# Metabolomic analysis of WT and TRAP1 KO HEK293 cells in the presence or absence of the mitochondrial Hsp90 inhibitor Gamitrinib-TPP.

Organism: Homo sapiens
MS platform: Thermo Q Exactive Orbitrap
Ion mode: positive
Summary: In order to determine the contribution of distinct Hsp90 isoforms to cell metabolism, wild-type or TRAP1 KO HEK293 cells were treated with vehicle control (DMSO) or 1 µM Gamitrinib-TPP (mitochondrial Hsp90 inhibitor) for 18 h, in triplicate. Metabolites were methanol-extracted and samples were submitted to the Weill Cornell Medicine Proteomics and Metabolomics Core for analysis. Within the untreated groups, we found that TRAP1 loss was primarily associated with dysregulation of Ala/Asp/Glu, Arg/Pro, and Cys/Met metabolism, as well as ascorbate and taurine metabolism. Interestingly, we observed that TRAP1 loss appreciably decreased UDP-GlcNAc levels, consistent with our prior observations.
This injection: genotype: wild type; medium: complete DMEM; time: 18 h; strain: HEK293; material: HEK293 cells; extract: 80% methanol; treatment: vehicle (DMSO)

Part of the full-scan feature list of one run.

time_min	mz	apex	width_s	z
2.02	767.571	3.7e4	14	-
2.02	438.379	3.6e4	15	-
2.02	804.552	3.5e4	15	-
2.02	81.393	3.4e4	5	-
2.02	79.990	3.3e4	32	-
2.02	526.432	3.3e4	12	-
2.02	512.416	3.2e4	11	-
2.02	570.457	3.2e4	10	-
2.02	693.564	3.2e4	7	-
2.02	614.484	3.0e4	7	-
2.02	772.619	2.9e4	6	-
2.02	133.064	2.9e4	30	-
2.02	504.320	2.7e4	9	-
2.02	748.526	2.5e4	10	-
2.02	480.157	2.4e4	10	-
2.02	415.342	2.4e4	7	-
2.04	808.584	2.6e5	14	1
2.04	470.296	2.4e5	12	1
2.04	746.568	1.9e5	14	1
2.04	756.554	1.5e5	10	1
2.04	454.301	1.5e5	11	1
2.04	806.569	1.4e5	12	1
2.04	135.080	1.4e5	12	-
2.04	450.379	1.2e5	10	1
2.04	768.589	1.1e5	12	1
2.04	744.553	1.1e5	15	1
2.04	772.585	1.0e5	12	1
2.04	404.220	9.9e4	14	1
2.04	414.306	8.4e4	11	-
2.04	352.233	7.8e4	10	-
2.04	398.311	7.8e4	11	-
2.04	766.536	7.2e4	14	1
2.04	88.569	6.9e4	12	-
2.04	768.552	6.8e4	14	1
2.04	488.301	6.5e4	14	-
2.04	832.585	6.3e4	14	1
2.04	410.348	5.6e4	10	-
2.04	774.598	5.5e4	10	-
2.04	446.253	5.5e4	11	-
2.04	724.527	5.2e4	14	1
2.04	441.208	5.0e4	14	-
2.04	337.259	5.0e4	10	-
2.04	488.358	5.0e4	9	-
2.04	834.599	4.7e4	12	1
2.04	101.096	4.7e4	6	-
2.04	428.322	4.5e4	9	-
2.04	752.557	4.4e4	15	1
2.04	836.616	4.2e4	14	-
2.04	397.201	4.2e4	11	-
2.04	444.332	4.1e4	10	-
2.04	905.593	3.9e4	10	-
2.04	295.118	3.8e4	11	-
2.04	468.390	3.3e4	17	-
2.04	400.305	3.2e4	9	-
2.04	716.558	3.1e4	10	-
2.04	556.442	3.1e4	12	-
2.04	778.537	2.8e4	11	-
2.04	742.536	2.7e4	11	-
2.04	322.222	2.7e4	7	-
2.04	716.523	2.5e4	16	-
2.04	412.254	2.2e4	10	-
2.04	558.348	2.2e4	7	-
2.04	796.582	2.2e4	10	-
2.06	338.217	2.6e5	11	1
2.06	396.259	2.2e5	12	1
2.06	310.259	1.9e5	11	1
2.06	387.193	1.9e5	11	1
2.06	704.522	1.3e5	15	1
2.06	794.604	8.5e4	14	1
2.06	460.269	6.8e4	11	-
2.06	744.589	6.3e4	10	1
2.06	718.573	5.5e4	14	-
2.06	427.303	5.4e4	12	-
2.06	370.280	5.1e4	11	-
2.06	518.275	5.0e4	10	-
2.06	474.285	4.6e4	12	-
2.06	766.572	4.5e4	10	-
2.06	422.348	4.4e4	12	-
2.06	720.552	4.2e4	10	-
2.06	299.149	4.1e4	10	-
2.06	678.507	4.0e4	11	-
2.06	143.118	3.9e4	41	-
2.06	84.057	3.8e4	17	-
2.06	409.175	3.7e4	7	-
2.06	390.321	3.6e4	10	-
2.06	362.290	3.2e4	10	-
2.06	394.353	2.4e4	21	-
2.06	345.264	2.0e4	5	-
2.08	324.202	2.4e5	11	1
2.08	280.175	1.3e5	11	1
2.08	119.085	1.2e5	14	-
2.08	706.538	1.1e5	14	1
2.08	718.537	9.2e4	16	1
2.08	746.604	7.7e4	15	-
2.08	368.228	7.5e4	11	-
2.08	263.149	5.3e4	10	-
2.08	326.254	4.6e4	14	-
2.08	294.191	4.6e4	11	-
2.08	550.629	2.7e4	81	-
2.10	404.207	1.6e5	14	1
2.10	387.180	1.2e5	11	-
2.10	904.591	6.3e4	15	-
2.10	165.091	4.3e4	15	-
2.10	282.142	4.1e4	14	-
2.10	187.096	3.7e4	14	-
2.10	432.214	2.8e4	9	-
2.10	294.228	2.4e4	5	-
2.10	308.279	2.2e4	7	-
2.10	188.176	2.2e4	33	-
2.10	367.246	1.9e4	9	-
2.13	199.181	8.6e4	20	-
2.13	740.522	3.5e4	17	-
2.13	256.191	3.4e4	14	-
2.13	260.186	2.9e4	14	-
2.13	719.576	2.7e4	11	-
2.13	355.064	2.5e4	10	-
2.13	139.062	2.5e4	19	-
2.13	313.212	2.2e4	10	-
2.13	788.545	2.1e4	16	-
2.15	284.186	1.4e5	13	1
2.15	316.212	1.0e5	15	1
2.15	701.559	4.8e4	15	1
2.15	762.529	3.1e4	19	-
2.15	252.159	2.5e4	13	-
2.15	216.138	2.0e4	10	-
2.17	356.265	3.4e4	13	-
2.17	342.249	3.2e4	13	-
2.17	139.075	2.0e4	52	-
2.17	208.108	1.8e4	223	-
2.19	703.575	1.6e5	15	1
2.19	298.222	1.6e5	11	1
2.19	312.238	4.8e4	13	-
2.19	268.212	3.4e4	9	-
2.19	192.138	2.3e4	18	-
2.19	229.199	2.0e4	9	-
2.19	191.164	1.9e4	9	-
2.21	281.196	3.0e4	11	-
2.21	123.081	2.7e4	24	-
2.21	675.543	2.1e4	18	-
2.21	266.173	1.8e4	24	-
2.23	237.170	1.1e5	10	-
2.23	251.185	7.1e4	13	-
2.23	207.159	5.7e4	10	-
2.23	224.186	3.3e4	10	-
2.23	309.227	2.8e4	13	-
2.23	181.122	2.4e4	16	-
2.23	225.196	2.2e4	18	-
2.23	170.154	1.9e4	30	-
2.23	83.063	1.7e4	8	-
2.25	254.196	7.5e4	10	-
2.25	178.036	4.0e4	10	-
2.25	738.448	2.7e4	18	-
2.25	379.249	2.3e4	13	-
2.25	93.045	1.8e4	246	-
2.27	694.422	4.4e4	21	-
2.27	284.207	2.5e4	10	-
2.30	716.435	3.4e4	18	2
2.30	210.170	2.8e4	17	-
2.30	250.178	2.2e4	24	-
2.32	223.154	5.7e4	10	-
2.32	240.181	5.0e4	10	-
2.32	170.129	4.8e4	49	-
2.32	650.898	4.0e4	18	2
2.32	273.091	3.4e4	16	-
2.32	648.380	3.3e4	14	-
2.32	652.412	3.0e4	17	-
2.32	692.407	2.6e4	13	-
2.32	258.279	2.2e4	18	-
2.32	128.045	1.8e4	135	-
2.34	672.409	5.6e4	17	2
2.34	606.370	5.5e4	20	2
2.34	260.168	5.1e4	12	-
2.34	608.385	4.3e4	16	-
2.34	604.354	3.9e4	16	-
2.34	584.858	3.8e4	18	2
2.34	304.284	2.2e4	13	-
2.34	760.462	1.9e4	15	-
2.34	696.438	1.8e4	12	-
2.36	564.359	6.6e4	16	1
2.36	628.383	6.3e4	20	1
2.36	562.344	4.9e4	22	2
2.36	540.330	4.4e4	20	-
2.36	196.154	3.8e4	11	-
2.36	154.123	2.8e4	37	-
2.36	738.950	2.1e4	16	-
2.38	246.152	1.0e5	12	1
2.38	520.333	9.2e4	13	1
2.38	179.128	7.0e4	11	-
2.38	694.924	3.0e4	17	-
2.40	179.064	6.1e4	12	-
2.40	650.396	6.0e4	17	-
2.40	518.318	3.3e4	19	2
2.40	496.304	2.1e4	21	2
2.43	476.307	1.3e5	13	1
2.43	584.357	6.4e4	21	-
2.43	196.133	4.9e4	12	-
2.43	628.885	4.4e4	18	-
2.43	134.096	4.3e4	11	-
2.43	560.328	3.9e4	13	-
2.43	516.302	2.9e4	13	-
